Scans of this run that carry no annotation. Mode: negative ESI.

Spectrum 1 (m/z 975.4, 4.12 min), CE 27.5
487.2;1.00 / 567.3;0.36

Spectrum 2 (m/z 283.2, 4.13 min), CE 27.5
221.2;1.00 / 222.2;0.08 / 265.2;0.60 / 266.2;0.07

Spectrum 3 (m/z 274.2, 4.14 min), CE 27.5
200.0;1.00 / 201.1;0.06

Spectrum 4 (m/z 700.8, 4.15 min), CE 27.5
676.0;0.91 / 676.9;0.13 / 680.0;0.17 / 681.0;0.07 / 683.6;0.03 / 685.7;0.75 / 686.3;1.00 / 687.2;0.04 / 690.5;0.05

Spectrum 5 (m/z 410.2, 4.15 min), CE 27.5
127.9;0.23 / 281.2;0.84 / 282.3;0.12 / 305.2;0.05 / 366.2;0.15 / 367.2;0.04 / 391.3;0.03 / 392.2;1.00 / 393.3;0.19

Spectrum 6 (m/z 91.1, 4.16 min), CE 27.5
59.0;0.03 / 71.1;0.07 / 89.0;0.05 / 90.9;1.00

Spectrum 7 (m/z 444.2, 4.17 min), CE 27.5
127.9;0.37 / 146.0;0.30 / 271.1;0.27 / 272.2;0.04 / 314.4;0.29 / 315.2;0.62 / 316.2;0.10 / 354.2;0.07 / 382.3;0.05 / 400.3;0.62 / 401.3;0.12 / 414.3;0.03 / 426.2;1.00 / 427.2;0.21

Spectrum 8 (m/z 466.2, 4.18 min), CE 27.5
167.9;0.85 / 169.0;0.05 / 280.1;0.03 / 299.2;0.54 / 300.4;0.04 / 337.2;0.04 / 378.1;0.04 / 379.1;0.07 / 404.2;0.09 / 421.1;0.09 / 422.1;0.26 / 423.4;0.06 / 433.3;0.05 / 436.2;0.07 / 447.1;0.08 / 448.2;1.00 / 449.3;0.25

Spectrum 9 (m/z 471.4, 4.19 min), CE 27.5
339.3;0.10 / 352.3;0.56 / 353.4;0.06 / 356.3;0.39 / 357.5;0.12 / 378.4;0.05 / 395.3;0.04 / 396.3;1.00 / 397.3;0.23 / 409.3;0.44 / 410.4;0.14 / 414.4;0.13 / 427.3;0.63 / 428.3;0.13 / 439.1;0.04 / 452.0;0.07 / 453.3;0.61 / 454.4;0.20

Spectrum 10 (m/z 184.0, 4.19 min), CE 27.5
56.9;0.08 / 69.0;0.15 / 89.0;0.51 / 93.0;0.05 / 100.9;0.08 / 109.1;0.22 / 119.0;0.05 / 124.9;0.10 / 137.0;0.06 / 138.1;0.05 / 139.0;1.00 / 140.1;0.13 / 141.1;0.07 / 150.9;0.08 / 155.1;0.11 / 165.1;0.75 / 166.0;0.11 / 167.0;0.17

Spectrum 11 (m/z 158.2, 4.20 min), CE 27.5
79.1;0.01 / 97.1;0.01 / 112.1;0.07 / 113.0;0.07 / 114.1;0.01 / 115.0;0.01 / 125.0;0.01 / 127.0;0.01 / 139.1;0.04 / 140.0;0.03 / 158.2;1.00

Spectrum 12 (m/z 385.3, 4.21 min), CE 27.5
305.1;1.00 / 306.1;0.19

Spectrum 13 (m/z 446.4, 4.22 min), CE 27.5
128.0;0.21 / 146.1;0.09 / 272.5;0.03 / 273.3;0.21 / 274.3;0.05 / 317.2;0.09 / 383.4;0.03 / 384.2;0.03 / 401.4;0.05 / 402.3;0.42 / 403.3;0.12 / 407.2;0.05 / 427.2;0.07 / 428.3;1.00 / 429.3;0.26

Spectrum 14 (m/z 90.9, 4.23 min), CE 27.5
59.0;0.05 / 70.9;0.09 / 88.9;0.03 / 91.1;1.00

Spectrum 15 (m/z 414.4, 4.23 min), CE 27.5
277.2;0.12 / 295.2;0.03 / 321.3;0.20 / 334.4;0.04 / 339.2;1.00 / 340.3;0.22 / 352.3;0.63 / 353.3;0.15 / 355.3;0.04 / 357.4;0.13 / 370.3;0.50 / 371.3;0.12 / 378.3;0.04 / 396.3;0.99 / 397.3;0.30

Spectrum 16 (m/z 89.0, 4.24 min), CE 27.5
88.0;0.04 / 89.0;1.00

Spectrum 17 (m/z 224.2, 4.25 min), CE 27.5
74.0;1.00 / 83.0;0.19 / 125.0;0.04 / 126.2;0.05 / 139.2;0.05 / 143.2;0.08 / 165.1;0.03 / 166.8;0.05 / 179.1;0.12 / 180.0;0.21 / 181.0;0.21 / 191.1;0.04 / 195.1;0.04 / 204.0;0.13 / 204.9;0.11 / 206.4;0.09 / 207.2;0.29 / 209.0;0.04

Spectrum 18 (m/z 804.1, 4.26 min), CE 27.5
725.2;0.14 / 734.8;0.08 / 744.8;0.12 / 763.5;0.65 / 767.7;0.18 / 769.4;0.11 / 773.4;0.61 / 774.3;0.11 / 777.3;0.12 / 778.1;0.07 / 779.4;0.93 / 780.2;0.23 / 783.4;0.48 / 784.2;0.24 / 787.9;0.21 / 789.4;1.00 / 790.2;0.43 / 793.9;0.37

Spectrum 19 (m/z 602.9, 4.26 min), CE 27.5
591.9;1.00

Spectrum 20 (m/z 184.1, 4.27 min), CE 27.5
57.0;0.10 / 68.8;0.14 / 89.0;0.43 / 93.0;0.10 / 97.0;0.13 / 99.1;0.05 / 101.0;0.14 / 111.0;0.05 / 123.0;0.10 / 137.0;0.06 / 138.9;1.00 / 139.9;0.18 / 141.1;0.44 / 152.2;0.07 / 153.0;0.06 / 165.0;0.59 / 166.0;0.29 / 167.1;0.15

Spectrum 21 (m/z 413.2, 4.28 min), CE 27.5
277.4;0.08 / 293.6;0.17 / 294.4;0.10 / 321.3;0.14 / 326.2;0.21 / 339.3;1.00 / 341.2;0.07 / 350.9;0.07 / 352.3;0.42 / 355.1;0.15 / 365.1;0.06 / 368.1;0.11 / 369.1;0.11 / 370.3;0.32 / 394.5;0.16 / 395.2;0.23 / 396.2;0.86 / 397.1;0.07

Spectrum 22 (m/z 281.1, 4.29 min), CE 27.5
263.1;1.00

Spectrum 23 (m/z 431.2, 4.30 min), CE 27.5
160.0;1.00 / 161.1;0.18 / 162.1;0.03 / 213.3;0.04 / 214.0;0.03 / 288.1;0.19 / 304.1;0.28 / 305.0;0.06 / 310.6;0.03 / 368.4;0.04 / 386.4;0.07 / 388.4;0.04 / 391.4;0.04 / 403.3;0.03 / 412.0;0.10 / 413.1;0.15

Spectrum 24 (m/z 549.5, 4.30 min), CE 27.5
463.4;1.00 / 464.3;0.26 / 487.4;0.68 / 488.5;0.16 / 531.4;0.49 / 532.5;0.14

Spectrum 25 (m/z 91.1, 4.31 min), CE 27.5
59.0;0.05 / 71.0;0.08 / 88.9;0.04 / 90.9;1.00

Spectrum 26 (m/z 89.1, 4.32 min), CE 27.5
87.9;0.06 / 88.9;1.00

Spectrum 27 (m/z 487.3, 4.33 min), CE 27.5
289.2;0.41 / 300.1;0.20 / 361.4;0.42 / 380.2;0.15 / 388.3;0.25 / 403.2;0.17 / 413.0;0.19 / 415.3;0.18 / 424.5;0.32 / 425.4;0.37 / 442.0;0.65 / 442.9;0.69 / 443.7;0.27 / 444.4;0.34 / 468.2;0.62 / 469.2;1.00 / 470.4;0.23 / 477.5;0.32

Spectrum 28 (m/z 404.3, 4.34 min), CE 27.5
301.3;0.11 / 360.2;1.00 / 361.3;0.23 / 385.3;0.06 / 387.4;0.03

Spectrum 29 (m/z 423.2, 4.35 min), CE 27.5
153.8;0.61 / 326.0;0.14 / 334.3;0.17 / 354.1;0.15 / 360.2;0.19 / 363.5;0.32 / 378.3;0.46 / 379.2;0.32 / 380.1;0.18 / 392.0;0.19 / 400.8;0.22 / 401.8;0.16 / 404.5;0.63 / 405.1;0.94 / 406.5;1.00 / 407.3;0.20 / 409.1;0.17 / 412.1;0.67

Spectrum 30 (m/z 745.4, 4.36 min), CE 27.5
697.1;0.05 / 700.0;0.04 / 703.6;0.03 / 734.2;0.04 / 735.0;1.00 / 735.9;0.24

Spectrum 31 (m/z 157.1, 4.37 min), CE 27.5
71.0;0.01 / 112.3;0.02 / 113.0;0.04 / 116.0;0.01 / 116.9;0.02 / 126.9;0.01 / 128.9;0.01 / 139.0;0.04 / 140.0;0.01 / 157.0;1.00

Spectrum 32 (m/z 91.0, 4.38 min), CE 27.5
59.0;0.06 / 70.9;0.07 / 88.9;0.04 / 90.9;1.00

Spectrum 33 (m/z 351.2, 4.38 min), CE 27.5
112.8;0.21 / 119.0;0.18 / 143.0;0.34 / 161.0;0.20 / 179.0;0.49 / 189.1;0.32 / 233.1;0.10 / 251.2;0.12 / 289.0;0.15 / 289.9;0.11 / 295.0;0.13 / 305.6;0.10 / 306.2;0.12 / 307.2;0.46 / 315.2;0.23 / 332.5;0.29 / 333.3;1.00 / 334.3;0.14

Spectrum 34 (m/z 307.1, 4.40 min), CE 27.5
233.1;0.07 / 257.2;0.04 / 259.2;1.00 / 260.2;0.19 / 261.1;0.92 / 262.3;0.23 / 263.2;0.11 / 279.1;0.11 / 289.2;0.07

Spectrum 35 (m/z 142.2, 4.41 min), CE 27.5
71.0;0.02 / 85.1;0.01 / 86.0;0.02 / 95.1;0.02 / 96.9;0.06 / 98.0;0.01 / 99.0;0.04 / 101.0;0.07 / 101.8;0.01 / 103.0;0.01 / 112.0;0.01 / 113.0;0.03 / 114.0;0.03 / 123.1;0.03 / 125.0;0.01 / 126.9;0.01 / 133.1;0.03 / 142.0;1.00

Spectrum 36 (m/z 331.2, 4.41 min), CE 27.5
161.9;0.33 / 189.2;0.06 / 243.2;0.27 / 253.1;0.03 / 269.2;0.63 / 270.3;0.12 / 287.2;1.00 / 288.3;0.15 / 313.2;0.37 / 314.1;0.11

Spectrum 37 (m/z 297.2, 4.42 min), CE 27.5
210.0;0.03 / 235.2;1.00 / 236.3;0.19 / 253.2;0.03 / 278.1;0.05 / 279.2;0.57 / 280.4;0.10

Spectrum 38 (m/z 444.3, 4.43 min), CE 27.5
128.0;0.45 / 146.0;0.98 / 147.1;0.06 / 253.3;0.16 / 271.2;0.35 / 304.3;0.05 / 314.1;0.14 / 315.2;0.75 / 338.4;0.05 / 341.2;0.05 / 382.7;0.10 / 399.0;0.19 / 400.2;0.71 / 401.1;0.16 / 413.4;0.07 / 425.1;0.17 / 426.2;1.00 / 427.2;0.63

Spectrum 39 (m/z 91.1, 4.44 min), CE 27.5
59.0;0.03 / 70.9;0.09 / 88.9;0.02 / 90.9;1.00

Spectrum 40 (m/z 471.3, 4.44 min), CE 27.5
154.0;0.23 / 236.1;0.21 / 264.1;0.28 / 306.5;0.26 / 315.3;0.37 / 318.2;0.22 / 320.2;0.37 / 341.1;0.64 / 357.3;0.25 / 382.3;0.35 / 407.4;0.30 / 426.2;0.39 / 427.4;0.98 / 431.3;0.19 / 439.2;0.34 / 442.5;0.28 / 453.2;1.00 / 454.1;0.25

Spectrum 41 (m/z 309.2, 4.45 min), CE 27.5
247.2;1.00 / 248.2;0.14 / 265.2;0.04 / 291.3;0.53 / 292.3;0.09

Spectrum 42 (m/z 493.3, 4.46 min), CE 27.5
373.3;0.19 / 374.4;0.07 / 449.3;0.05 / 475.2;1.00 / 476.2;0.49

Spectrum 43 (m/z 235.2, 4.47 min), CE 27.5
78.8;0.96 / 82.9;0.03 / 107.8;0.03 / 135.8;0.12 / 137.0;0.12 / 152.2;0.04 / 177.1;0.05 / 185.9;0.03 / 189.1;0.14 / 190.9;0.63 / 192.0;0.04 / 195.2;0.07 / 201.8;0.03 / 203.0;0.05 / 204.2;0.07 / 216.2;0.23 / 217.1;0.12 / 220.2;1.00

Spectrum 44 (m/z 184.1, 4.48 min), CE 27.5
57.0;0.11 / 69.1;0.09 / 89.0;0.81 / 97.1;0.08 / 100.9;0.19 / 108.9;0.14 / 123.1;0.10 / 125.0;0.15 / 137.0;0.07 / 139.1;1.00 / 139.9;0.22 / 140.8;0.15 / 150.9;0.12 / 152.1;0.06 / 154.8;0.17 / 165.0;0.88 / 166.1;0.08 / 167.2;0.25

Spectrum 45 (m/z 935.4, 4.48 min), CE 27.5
824.4;0.31 / 838.3;0.36 / 846.2;0.42 / 871.2;0.38 / 872.6;0.42 / 874.4;0.48 / 881.6;0.66 / 889.8;0.29 / 892.1;0.31 / 896.3;1.00 / 904.1;0.35 / 912.0;0.41 / 916.5;0.33 / 917.3;0.67 / 917.9;0.35 / 918.8;0.31 / 921.3;0.69 / 922.1;0.69

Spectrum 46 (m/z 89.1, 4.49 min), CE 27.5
87.9;0.04 / 88.9;1.00

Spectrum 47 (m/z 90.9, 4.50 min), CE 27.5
59.0;0.06 / 70.9;0.10 / 88.9;0.04 / 91.0;1.00

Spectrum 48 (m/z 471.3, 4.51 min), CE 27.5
186.8;0.03 / 195.1;0.05 / 348.3;0.05 / 366.1;0.06 / 395.2;0.11 / 408.3;0.04 / 425.6;0.03 / 426.3;0.19 / 427.0;0.13 / 428.1;0.06 / 432.2;0.05 / 441.2;0.03 / 449.9;0.03 / 452.5;0.16 / 453.4;1.00 / 454.4;0.17

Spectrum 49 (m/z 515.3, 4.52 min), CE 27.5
393.3;0.03 / 411.3;0.27 / 412.3;0.09 / 497.2;1.00 / 498.2;0.26

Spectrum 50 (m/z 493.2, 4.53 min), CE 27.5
355.1;0.04 / 373.3;0.36 / 374.2;0.07 / 446.1;0.03 / 449.2;0.04 / 457.2;0.08 / 458.4;0.05 / 461.3;0.04 / 475.2;1.00 / 476.3;0.32 / 493.1;0.04

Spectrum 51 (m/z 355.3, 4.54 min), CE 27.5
177.0;0.10 / 189.2;0.10 / 213.0;0.10 / 229.1;0.11 / 277.2;0.11 / 278.9;0.19 / 281.2;0.14 / 283.3;0.21 / 305.1;0.31 / 307.0;0.74 / 308.1;0.11 / 309.2;0.74 / 310.4;0.31 / 311.2;1.00 / 312.3;0.15 / 336.3;0.13 / 337.2;0.80 / 338.4;0.14

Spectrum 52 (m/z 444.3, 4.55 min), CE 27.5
128.1;0.29 / 146.0;0.80 / 181.0;0.08 / 225.0;0.25 / 271.2;0.19 / 314.1;0.42 / 315.3;0.49 / 316.2;0.10 / 355.4;0.06 / 382.2;0.06 / 384.9;0.07 / 399.1;0.09 / 400.3;1.00 / 401.3;0.33 / 422.5;0.06 / 425.7;0.17 / 426.3;0.98 / 427.3;0.42

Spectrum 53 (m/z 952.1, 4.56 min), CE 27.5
929.7;0.63 / 930.3;1.00 / 936.2;0.04 / 937.1;0.05

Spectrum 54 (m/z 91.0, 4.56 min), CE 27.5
59.1;0.05 / 70.9;0.06 / 89.0;0.03 / 91.0;1.00

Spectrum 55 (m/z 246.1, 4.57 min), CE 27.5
133.0;0.27 / 147.1;0.04 / 202.0;0.05 / 206.8;0.09 / 218.1;1.00 / 219.1;0.14

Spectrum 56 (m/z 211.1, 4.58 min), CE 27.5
153.9;1.00 / 167.1;0.48

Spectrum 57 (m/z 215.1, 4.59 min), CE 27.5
113.0;0.07 / 129.1;0.03 / 169.1;1.00 / 170.2;0.09 / 171.2;0.06 / 179.0;0.05 / 195.2;0.09 / 197.1;0.15 / 215.2;0.03

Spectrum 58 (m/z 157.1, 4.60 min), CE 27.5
113.0;0.02 / 139.1;0.02 / 157.0;1.00

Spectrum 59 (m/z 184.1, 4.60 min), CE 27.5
68.9;0.19 / 89.0;0.84 / 93.1;0.12 / 98.4;0.06 / 101.0;0.05 / 109.0;0.20 / 124.4;0.07 / 125.2;0.19 / 139.0;1.00 / 140.1;0.17 / 141.1;0.12 / 150.9;0.09 / 153.2;0.15 / 154.0;0.05 / 154.9;0.17 / 165.0;0.98 / 166.1;0.06 / 167.2;0.17

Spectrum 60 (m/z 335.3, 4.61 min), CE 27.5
257.1;0.03 / 273.2;0.10 / 275.2;0.11 / 290.4;0.04 / 291.2;0.07 / 294.9;1.00 / 306.1;0.04 / 316.3;0.09 / 317.2;0.15

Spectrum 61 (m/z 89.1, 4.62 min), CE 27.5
89.0;1.00

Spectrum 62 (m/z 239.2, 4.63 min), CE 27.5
83.0;0.03 / 129.0;0.71 / 155.0;0.04 / 195.1;0.08 / 221.0;1.00 / 222.2;0.07

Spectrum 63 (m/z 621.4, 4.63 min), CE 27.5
535.4;1.00 / 536.4;0.23 / 559.5;0.65 / 560.4;0.23 / 603.4;0.54 / 604.4;0.14

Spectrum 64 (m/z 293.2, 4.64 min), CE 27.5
221.1;0.26 / 236.2;1.00

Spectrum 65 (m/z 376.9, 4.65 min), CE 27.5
315.0;1.00 / 358.4;0.04 / 359.0;0.06

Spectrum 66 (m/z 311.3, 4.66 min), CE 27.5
249.2;1.00 / 250.2;0.15 / 293.2;0.43 / 294.2;0.07

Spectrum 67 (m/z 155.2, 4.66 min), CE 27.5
57.8;0.01 / 70.9;0.01 / 97.3;0.01 / 99.0;0.01 / 111.0;0.04 / 112.0;0.01 / 113.0;0.02 / 124.9;0.01 / 127.0;0.09 / 128.1;0.02 / 137.1;0.06 / 141.1;0.01 / 146.0;0.03 / 155.2;1.00

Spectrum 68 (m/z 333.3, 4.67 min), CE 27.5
203.1;0.04 / 205.2;0.10 / 217.1;0.04 / 259.2;0.03 / 283.2;0.05 / 285.1;0.53 / 286.3;0.10 / 287.2;1.00 / 288.2;0.17 / 315.2;0.05

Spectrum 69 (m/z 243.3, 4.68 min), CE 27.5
125.0;1.00 / 169.0;0.23

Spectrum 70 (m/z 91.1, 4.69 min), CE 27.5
58.9;0.04 / 70.9;0.06 / 88.8;0.02 / 90.9;1.00

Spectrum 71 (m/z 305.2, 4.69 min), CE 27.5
249.1;0.03 / 250.1;0.03 / 251.0;0.04 / 261.1;0.04 / 263.1;0.04 / 277.1;1.00 / 278.1;0.19 / 305.0;0.04

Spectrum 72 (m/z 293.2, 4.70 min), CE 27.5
193.0;0.42 / 194.1;0.03 / 221.1;0.39 / 236.1;1.00 / 249.1;0.37

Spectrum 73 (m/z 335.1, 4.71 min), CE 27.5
271.3;0.06 / 273.2;1.00 / 274.3;0.16 / 291.2;0.19 / 295.0;0.12 / 299.2;0.07 / 317.2;0.67 / 318.2;0.11

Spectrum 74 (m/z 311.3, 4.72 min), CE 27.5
249.1;1.00 / 250.3;0.19 / 267.1;0.03 / 268.2;0.06 / 292.3;0.07 / 293.2;0.51 / 294.1;0.08

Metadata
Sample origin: Rattus norvegicus
Mass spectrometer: Thermo Q Exactive Orbitrap
Material: brain tissue
Method: negative mode, reversed phase C18-PFP
Sample: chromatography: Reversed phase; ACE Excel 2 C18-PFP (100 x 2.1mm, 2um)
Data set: Cocaine administration and withdrawal
